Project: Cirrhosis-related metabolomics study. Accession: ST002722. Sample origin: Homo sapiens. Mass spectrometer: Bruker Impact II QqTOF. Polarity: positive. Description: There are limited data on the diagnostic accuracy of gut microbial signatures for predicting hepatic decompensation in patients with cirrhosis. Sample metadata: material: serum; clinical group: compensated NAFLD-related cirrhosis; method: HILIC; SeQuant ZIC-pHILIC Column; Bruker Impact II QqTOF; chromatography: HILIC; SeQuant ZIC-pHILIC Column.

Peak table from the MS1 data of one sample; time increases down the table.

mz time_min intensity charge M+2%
762.873 3.80 9.4e2 - -
443.153 3.84 2.6e3 - -
698.377 3.84 2.3e3 - -
780.156 3.84 2.0e3 - -
754.138 3.84 1.9e3 - -
797.768 3.84 1.6e3 - -
697.163 3.84 1.1e3 3 -
842.609 3.84 9.9e2 - -
762.945 3.89 1.9e3 - -
760.341 3.89 1.7e3 - -
783.152 3.89 1.6e3 - -
745.730 3.89 1.6e3 - -
772.147 3.89 1.5e3 - -
826.788 3.89 1.4e3 - -
817.985 3.89 1.1e3 - -
719.012 3.89 1.1e3 - -
823.587 3.89 1.1e3 - -
736.020 3.89 9.6e2 - -
177.096 3.94 1.9e3 - -
792.364 3.94 1.9e3 - -
815.180 3.94 1.6e3 - -
728.120 3.94 1.4e3 - -
812.178 3.94 1.4e3 - -
777.950 3.94 1.4e3 - -
800.561 3.94 1.3e3 - -
692.163 3.94 1.3e3 - -
766.344 3.94 1.3e3 - -
689.990 3.94 1.2e3 2 -
807.166 3.94 1.2e3 - -
734.120 3.94 1.2e3 - -
842.194 3.94 1.1e3 - -
667.261 3.94 1.1e3 - -
702.337 3.94 9.2e2 - -
897.630 3.99 2.6e3 - -
195.108 3.99 2.1e3 - -
783.159 3.99 2.1e3 - -
963.611 3.99 2.0e3 - -
830.189 3.99 2.0e3 - -
416.324 3.99 1.9e3 - -
794.965 3.99 1.8e3 - -
631.249 3.99 1.7e3 - -
883.629 3.99 1.7e3 - -
716.679 3.99 1.6e3 - -
843.602 3.99 1.5e3 - -
714.344 3.99 1.4e3 - -
844.399 3.99 1.3e3 - -
774.750 4.04 2.0e3 - -
795.363 4.04 1.9e3 - -
824.183 4.04 1.7e3 - -
680.446 4.04 1.6e3 - -
938.654 4.04 1.4e3 - -
709.171 4.04 1.3e3 - -
711.679 4.04 1.3e3 - -
886.625 4.04 1.2e3 - -
905.644 4.04 1.2e3 - -
685.160 4.04 1.1e3 3 -
874.215 4.04 1.1e3 - -
776.957 4.04 1.0e3 - -
719.320 4.04 9.3e2 - -
630.396 4.09 2.6e3 - -
234.141 4.09 2.4e3 - -
780.355 4.09 2.4e3 - -
815.578 4.09 2.0e3 - -
765.348 4.09 1.9e3 - -
777.354 4.09 1.9e3 - -
795.166 4.09 1.9e3 - -
748.335 4.09 1.8e3 - -
812.378 4.09 1.8e3 - -
823.988 4.09 1.8e3 - -
739.726 4.09 1.7e3 - -
812.776 4.09 1.6e3 - -
281.167 4.09 1.6e3 - -
835.991 4.09 1.6e3 - -
666.429 4.09 1.6e3 - -
862.012 4.09 1.6e3 - -
774.949 4.09 1.5e3 - -
829.590 4.09 1.5e3 - -
783.756 4.09 1.5e3 - -
699.833 4.09 1.2e3 - -
871.017 4.09 1.2e3 - -
733.691 4.09 1.1e3 - -
415.309 4.09 1.1e3 - -
813.571 4.09 1.0e3 - -
868.414 4.09 9.7e2 - -
791.963 4.14 2.1e3 - -
824.382 4.14 1.9e3 - -
800.769 4.14 1.9e3 - -
821.380 4.14 1.9e3 - -
835.793 4.14 1.9e3 - -
898.630 4.14 1.8e3 - -
759.745 4.14 1.8e3 - -
809.774 4.14 1.8e3 - -
827.386 4.14 1.8e3 - -
766.143 4.14 1.7e3 - -
736.924 4.14 1.7e3 - -
768.352 4.14 1.6e3 - -
769.146 4.14 1.6e3 - -
853.204 4.14 1.5e3 - -
807.172 4.14 1.5e3 - -
826.588 4.14 1.4e3 - -
868.011 4.14 1.4e3 - -
844.799 4.14 1.3e3 - -
459.268 4.14 1.2e3 - -
820.985 4.14 1.1e3 - -
753.735 4.14 1.1e3 - -
743.361 4.14 1.0e3 3 -
710.162 4.14 1.0e3 - -
677.482 4.14 9.8e2 - -
873.621 4.14 9.7e2 - -
871.614 4.14 9.0e2 - -
797.966 4.19 2.1e3 - -
792.164 4.19 2.1e3 - -
760.140 4.19 1.8e3 - -
757.138 4.19 1.8e3 - -
833.587 4.19 1.6e3 - -
862.608 4.19 1.5e3 - -
730.720 4.19 1.4e3 - -
827.783 4.19 1.4e3 - -
798.563 4.19 1.4e3 - -
772.350 4.19 1.4e3 - -
864.620 4.19 1.3e3 - -
702.001 4.19 1.2e3 - -
823.784 4.19 1.1e3 - -
848.197 4.19 9.4e2 - -
934.656 4.19 9.2e2 - -
911.648 4.19 8.8e2 - -
762.744 4.24 2.1e3 - -
847.599 4.24 2.1e3 - -
832.989 4.24 2.0e3 - -
800.968 4.24 1.9e3 - -
736.727 4.24 1.8e3 - -
806.973 4.24 1.8e3 - -
818.381 4.24 1.7e3 - -
782.466 4.24 1.7e3 - -
785.761 4.24 1.6e3 - -
789.162 4.24 1.6e3 - -
754.336 4.24 1.6e3 - -
829.792 4.24 1.6e3 - -
751.336 4.24 1.6e3 - -
798.364 4.24 1.5e3 - -
827.583 4.24 1.5e3 - -
803.372 4.24 1.4e3 - -
859.208 4.24 1.4e3 - -
839.193 4.24 1.4e3 - -
923.650 4.24 1.4e3 - -
777.150 4.24 1.4e3 - -
853.804 4.24 1.3e3 - -
692.326 4.24 1.3e3 - -
738.361 4.24 1.3e3 - -
833.388 4.24 1.3e3 - -
733.856 4.24 1.3e3 - -
731.187 4.24 1.3e3 - -
728.852 4.24 1.3e3 - -
804.372 4.24 1.2e3 - -
783.955 4.24 1.2e3 - -
876.820 4.24 1.2e3 - -
835.394 4.24 1.2e3 - -
789.746 4.24 1.2e3 - -
704.333 4.24 1.1e3 3 -
859.010 4.24 1.1e3 - -
870.819 4.24 1.1e3 - -
814.979 4.24 1.1e3 - -
731.343 4.24 1.1e3 - -
716.845 4.24 1.1e3 - -
845.198 4.24 1.1e3 - -
864.815 4.24 9.2e2 - -
859.611 4.29 2.2e3 - -
757.338 4.29 2.1e3 - -
786.159 4.29 2.1e3 - -
789.362 4.29 2.1e3 - -
780.753 4.29 2.0e3 - -
786.360 4.29 2.0e3 - -
812.580 4.29 1.9e3 - -
768.945 4.29 1.9e3 - -
765.944 4.29 1.9e3 - -
794.767 4.29 1.9e3 - -
844.597 4.29 1.9e3 - -
809.973 4.29 1.8e3 - -
771.749 4.29 1.8e3 - -
965.623 4.29 1.8e3 1 -
753.938 4.29 1.8e3 - -
763.141 4.29 1.8e3 - -
815.379 4.29 1.7e3 - -
806.375 4.29 1.7e3 - -
791.759 4.29 1.7e3 1 -
841.993 4.29 1.7e3 - -
818.181 4.29 1.7e3 - -
788.763 4.29 1.6e3 - -
821.779 4.29 1.6e3 - -
833.191 4.29 1.6e3 - -
838.398 4.29 1.5e3 - -
739.529 4.29 1.4e3 - -
742.729 4.29 1.4e3 - -
810.169 4.29 1.4e3 - -
856.607 4.29 1.4e3 - -
865.408 4.29 1.4e3 - -
727.922 4.29 1.4e3 - -
699.497 4.29 1.3e3 - -
739.925 4.29 1.3e3 - -
844.203 4.29 1.3e3 - -
748.730 4.29 1.2e3 - -
809.176 4.29 1.2e3 - -
952.675 4.29 1.2e3 - -
711.509 4.29 1.2e3 3 -
726.352 4.29 1.2e3 - -
800.372 4.29 1.2e3 - -
760.709 4.29 1.1e3 - -
736.028 4.29 1.1e3 3 -
865.011 4.29 1.1e3 - -
762.711 4.29 1.1e3 2 -
853.005 4.29 1.1e3 - -
709.006 4.29 1.0e3 - -
871.214 4.29 9.8e2 - -
86.101 4.29 9.3e2 - -
723.681 4.29 9.3e2 - -
789.557 4.34 2.5e3 - -
237.140 4.34 2.3e3 - -
806.772 4.34 2.2e3 - -
800.568 4.34 2.1e3 - -
803.769 4.34 2.1e3 - -
788.962 4.34 2.1e3 - -
783.357 4.34 2.0e3 - -
809.378 4.34 2.0e3 - -
762.937 4.34 2.0e3 - -
771.948 4.34 2.0e3 - -
783.555 4.34 2.0e3 - -
841.595 4.34 2.0e3 - -
765.745 4.34 2.0e3 - -
786.559 4.34 2.0e3 - -
426.329 4.34 1.9e3 - -
721.514 4.34 1.9e3 - -
757.538 4.34 1.9e3 - -
829.988 4.34 1.9e3 - -
847.799 4.34 1.8e3 - -
821.182 4.34 1.8e3 - -
801.168 4.34 1.8e3 - -
838.795 4.34 1.8e3 - -
827.185 4.34 1.8e3 - -
798.166 4.34 1.8e3 - -
830.586 4.34 1.7e3 - -
815.775 4.34 1.7e3 - -
743.526 4.34 1.7e3 - -
826.987 4.34 1.6e3 - -
812.976 4.34 1.6e3 - -
804.170 4.34 1.6e3 - -
818.777 4.34 1.6e3 - -
733.923 4.34 1.6e3 - -
836.390 4.34 1.5e3 - -
116.075 4.34 1.5e3 - -
728.687 4.34 1.4e3 - -
844.997 4.34 1.4e3 - -
731.019 4.34 1.4e3 - -
786.759 4.34 1.4e3 - -
830.388 4.34 1.4e3 - -
682.487 4.34 1.4e3 - -
847.399 4.34 1.4e3 - -
847.997 4.34 1.4e3 - -
850.401 4.34 1.4e3 - -
753.036 4.34 1.3e3 - -
694.494 4.34 1.3e3 2 -
850.196 4.34 1.3e3 - -
775.550 4.34 1.3e3 - -
879.822 4.34 1.3e3 - -
905.632 4.34 1.2e3 - -
762.878 4.34 1.2e3 3 -
712.007 4.34 1.1e3 - -
767.545 4.34 1.1e3 - -
714.010 4.34 1.1e3 - -
697.330 4.34 1.1e3 - -
767.712 4.34 1.1e3 - -
701.837 4.34 1.1e3 3 -
684.990 4.34 1.1e3 - -
716.115 4.34 1.0e3 - -
754.736 4.34 1.0e3 - -
721.848 4.34 9.8e2 - -
709.675 4.34 9.8e2 - -
872.613 4.34 9.5e2 - -
687.324 4.34 9.3e2 - -
746.199 4.34 9.2e2 3 -
740.126 4.34 9.0e2 - -
803.969 4.39 2.3e3 - -
777.749 4.39 2.3e3 - -
728.519 4.39 1.7e3 - -
841.797 4.39 1.7e3 - -
836.190 4.39 1.5e3 - -
716.683 4.39 1.4e3 - -
763.343 4.39 1.3e3 - -
750.867 4.39 1.3e3 - -
775.147 4.39 1.3e3 - -
815.973 4.39 1.2e3 - -
930.660 4.39 1.2e3 - -
694.663 4.39 1.2e3 3 -
738.858 4.39 1.2e3 - -
689.822 4.39 1.2e3 - -
769.344 4.39 1.1e3 - -
701.570 4.39 1.1e3 - -
865.212 4.39 1.1e3 - -
873.819 4.39 1.1e3 - -
699.666 4.39 1.0e3 - -
963.676 4.39 9.7e2 - -
839.586 4.39 9.5e2 - -
568.348 4.44 2.5e3 - -
154.055 4.44 1.9e3 - -
726.185 4.44 1.4e3 - -
741.193 4.44 1.3e3 - -
714.178 4.44 1.2e3 - -
707.175 4.44 1.2e3 - -
675.324 4.44 9.8e2 - -
716.315 4.44 9.3e2 - -
991.684 4.49 2.3e3 1 81
518.333 4.49 1.9e3 - -
125.076 4.49 1.7e3 - -
985.670 4.49 1.3e3 - -
768.948 4.49 1.0e3 - -
917.658 4.49 8.4e2 - -
961.659 4.54 2.5e3 1 -
510.362 4.54 1.7e3 - -
267.151 4.54 1.7e3 - -
967.645 4.59 1.9e3 1 -
284.178 4.59 9.1e2 - -
723.519 4.59 8.0e2 - -
434.332 4.64 1.2e3 - -
631.246 4.64 9.5e2 - -
482.333 4.64 8.4e2 - -
445.252 4.64 7.6e2 - -
130.070 4.68 2.3e3 - -
206.145 4.68 1.8e3 - -
125.101 4.68 9.4e2 - -
784.596 4.68 9.0e2 - -
736.686 4.68 8.6e2 - -
461.282 4.68 7.9e2 - -
621.313 4.68 7.2e2 - -
644.163 4.73 2.2e3 1 -
191.170 4.73 1.7e3 - -
475.215 4.73 1.2e3 - -
658.468 4.73 9.6e2 - -
796.469 4.73 9.5e2 - -
432.245 4.73 8.8e2 - -
431.235 4.73 8.6e2 - -
597.308 4.73 8.4e2 - -
792.157 4.73 7.9e2 - -
704.829 4.73 6.7e2 - -
701.499 4.73 6.5e2 - -
643.168 4.78 2.5e3 - -
139.080 4.78 1.9e3 - -
131.123 4.78 1.8e3 - -
694.830 4.78 1.4e3 - -
146.065 4.78 1.1e3 - -
667.424 4.78 8.7e2 - -
898.633 4.83 1.6e3 - -
193.113 4.83 1.4e3 - -
748.425 4.83 1.0e3 - -
780.755 4.83 9.7e2 - -
743.862 4.83 9.5e2 - -
465.341 4.83 6.7e2 - -
121.070 4.88 2.4e3 - -
530.287 4.88 1.4e3 - -
114.096 4.88 1.3e3 - -
468.317 4.88 1.2e3 - -
244.116 4.88 1.2e3 - -
595.361 4.88 8.0e2 - -
880.603 4.88 7.2e2 - -
131.054 4.93 2.3e3 - -
666.257 4.93 1.1e3 - -
796.458 4.93 9.7e2 - -
700.313 4.93 8.3e2 - -
721.183 4.93 7.8e2 - -
979.604 4.97 2.0e3 1 -
599.260 4.97 1.4e3 - -
471.186 4.97 9.7e2 - -
719.180 4.97 9.2e2 - -
707.170 4.97 9.1e2 - -
72.085 4.97 8.2e2 - -
228.202 5.02 1.7e3 - -
100.080 5.02 1.5e3 - -
526.272 5.02 1.5e3 - -
403.203 5.02 1.4e3 - -
119.091 5.02 9.6e2 - -
690.485 5.02 9.4e2 - -
799.568 5.02 8.0e2 - -
675.318 5.02 7.7e2 - -
246.213 5.02 7.2e2 - -
779.556 5.02 6.9e2 - -
712.001 5.07 1.1e3 - -
478.204 5.07 1.1e3 - -
722.012 5.07 1.1e3 - -
695.159 5.07 7.0e2 - -
253.135 5.12 1.5e3 - -
600.266 5.12 1.3e3 - -
894.433 5.12 1.2e3 - -
421.212 5.12 1.2e3 - -
777.885 5.12 8.5e2 - -
718.847 5.12 7.8e2 - -
763.141 5.12 7.5e2 - -
728.519 5.17 1.2e3 2 -
734.515 5.17 9.9e2 - -
875.644 5.22 2.4e3 1 -
765.212 5.22 1.4e3 - -
726.849 5.22 1.3e3 - -
751.195 5.22 1.2e3 - -
